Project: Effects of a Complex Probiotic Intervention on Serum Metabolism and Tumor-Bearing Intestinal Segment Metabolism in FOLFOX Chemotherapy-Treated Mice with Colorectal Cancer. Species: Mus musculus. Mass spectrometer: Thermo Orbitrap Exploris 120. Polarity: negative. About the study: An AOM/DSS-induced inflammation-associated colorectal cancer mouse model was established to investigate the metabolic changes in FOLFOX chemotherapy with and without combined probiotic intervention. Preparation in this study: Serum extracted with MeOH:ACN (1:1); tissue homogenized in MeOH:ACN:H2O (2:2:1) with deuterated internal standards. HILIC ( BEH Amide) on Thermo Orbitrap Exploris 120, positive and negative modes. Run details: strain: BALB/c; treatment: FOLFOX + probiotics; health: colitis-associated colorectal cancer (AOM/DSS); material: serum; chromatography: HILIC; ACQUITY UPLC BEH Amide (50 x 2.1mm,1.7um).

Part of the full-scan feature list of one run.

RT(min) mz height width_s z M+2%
3.36 873.981 4.9e6 6 2 -
3.36 1078.986 4.1e6 5 1 -
3.36 1090.968 4.0e6 6 1 -
3.36 833.481 3.1e6 6 - -
3.36 1160.987 2.9e6 5 - -
3.36 967.963 2.9e6 4 1 -
3.36 141.007 2.3e6 7 - -
3.36 1038.487 2.3e6 5 - -
3.36 997.486 2.3e6 5 - -
3.36 1172.970 2.3e6 6 1 -
3.36 1049.966 1.9e6 4 2 -
3.36 1131.969 1.9e6 5 1 -
3.37 427.017 1.7e7 9 1 3
3.37 492.988 1.5e7 9 1 3
3.37 345.014 1.4e7 9 1 3
3.37 750.977 7.2e6 4 1 -
3.37 926.963 6.9e6 7 1 -
3.37 709.976 6.5e6 7 1 -
3.37 844.960 6.1e6 4 - -
3.37 668.974 6.0e6 4 1 -
3.37 627.973 4.0e6 5 1 -
3.37 885.961 3.0e6 4 1 -
3.37 751.478 2.9e6 6 - -
3.37 710.477 2.8e6 3 - -
3.37 860.991 2.6e6 5 - -
3.37 792.480 2.2e6 6 - -
3.37 594.987 2.2e6 4 - -
3.37 635.988 2.1e6 3 - -
3.38 410.986 9.4e6 9 1 -
3.38 263.011 5.4e6 10 1 -
3.38 762.957 5.0e6 4 1 -
3.38 778.989 3.4e6 5 - -
3.38 803.959 3.0e6 4 1 -
3.38 721.956 2.2e6 4 1 -
3.38 669.476 2.0e6 4 - -
3.39 181.009 8.8e6 8 1 -
3.39 99.006 5.9e6 5 - -
3.39 696.986 3.6e6 5 - -
3.39 614.983 3.3e6 5 - -
3.39 680.955 3.1e6 4 1 -
3.39 586.972 2.9e6 4 - -
3.40 170.043 4.9e6 3 - -
3.40 416.051 2.4e6 3 - -
3.41 88.040 9.0e6 3 1 -
3.41 212.064 8.1e6 3 1 -
3.41 376.070 4.7e6 3 1 -
3.41 458.073 4.6e6 3 1 -
3.41 130.062 3.0e6 3 - -
3.41 540.075 2.8e6 3 - -
3.41 294.067 2.4e6 3 - -
3.41 646.039 2.2e6 3 - -
3.43 146.965 6.9e6 20 - -
3.43 328.983 2.5e6 8 1 -
3.43 89.024 2.3e6 10 - -
3.44 246.980 2.0e6 8 - -
3.55 165.019 5.0e6 3 1 -
3.75 145.061 1.9e7 3 1 1
3.75 239.076 3.2e6 3 1 -
3.75 325.124 2.7e6 3 1 2
3.75 179.055 2.7e6 3 1 -
3.76 316.116 1.9e7 3 1 2
3.76 242.079 1.6e7 3 1 1
3.76 121.044 4.2e6 3 1 -
3.76 313.112 3.9e6 3 1 2
3.77 117.019 1.2e7 4 1 1
3.77 230.039 4.1e6 7 1 1
3.95 146.966 3.7e6 20 - -
4.13 194.927 1.1e8 3 1 9
4.13 96.960 9.2e7 3 1 3
4.13 255.232 2.8e6 14 - -
4.13 216.908 2.3e6 3 - -
4.15 174.937 3.3e6 5 - -
4.17 252.914 4.5e6 3 - -
4.18 288.949 6.3e6 4 - -
4.18 270.938 1.9e6 4 - -
4.22 173.009 4.4e6 4 1 1
4.57 818.851 2.7e6 5 2 -
4.87 191.019 5.4e6 28 1 1
5.05 235.953 2.0e6 44 - -
5.17 194.905 8.2e6 17 - -
5.19 272.882 3.0e6 18 - -
